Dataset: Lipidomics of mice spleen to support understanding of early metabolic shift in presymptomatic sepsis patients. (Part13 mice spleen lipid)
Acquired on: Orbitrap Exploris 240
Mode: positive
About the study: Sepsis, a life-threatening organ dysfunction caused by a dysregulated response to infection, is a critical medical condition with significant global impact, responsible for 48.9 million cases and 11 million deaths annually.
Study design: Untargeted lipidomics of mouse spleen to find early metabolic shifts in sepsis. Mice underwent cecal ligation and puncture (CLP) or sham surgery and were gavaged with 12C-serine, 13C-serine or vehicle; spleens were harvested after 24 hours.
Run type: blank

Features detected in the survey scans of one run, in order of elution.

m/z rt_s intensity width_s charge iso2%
818.595 443 5.9e4 23 - -
1088.807 445 6.7e4 23 - -
821.364 446 4.9e4 23 - -
662.498 446 4.9e4 66 - -
782.571 447 5.6e4 25 1 -
1088.473 447 5.3e4 30 - -
776.903 449 5.5e4 9 - -
760.549 449 4.8e4 15 - -
816.263 452 6.1e4 6 1 -
769.565 453 5.0e4 23 - -
820.863 453 6.5e4 30 - -
716.519 454 5.2e4 18 - -
718.528 457 6.1e4 25 - -
733.251 458 5.2e4 3 - -
835.622 458 6.8e4 28 - -
769.733 458 5.5e4 3 - -
777.072 458 5.0e4 29 2 -
835.373 459 5.5e4 29 2 -
786.743 462 4.8e4 23 - -
758.569 462 8.2e4 12 - -
759.571 463 7.0e4 21 3 -
745.548 464 5.4e4 40 - -
659.481 464 4.9e4 35 - -
1108.155 464 5.0e4 23 - -
730.533 464 4.8e4 44 - -
762.560 466 5.0e4 34 - -
849.632 466 4.8e4 19 - -
868.645 467 4.8e4 30 - -
803.753 469 7.0e4 7 - -
985.234 470 8.3e4 19 - -
984.235 470 5.2e4 30 - -
986.235 472 5.1e4 29 - -
700.234 473 6.9e4 10 1 -
583.577 476 5.1e4 7 - -
640.588 478 9.6e4 13 1 -
849.884 483 5.9e4 19 - -
720.874 484 6.4e4 12 - -
662.498 484 5.5e4 13 - -
791.587 484 4.8e4 9 - -
981.334 485 1.2e5 9 1 54
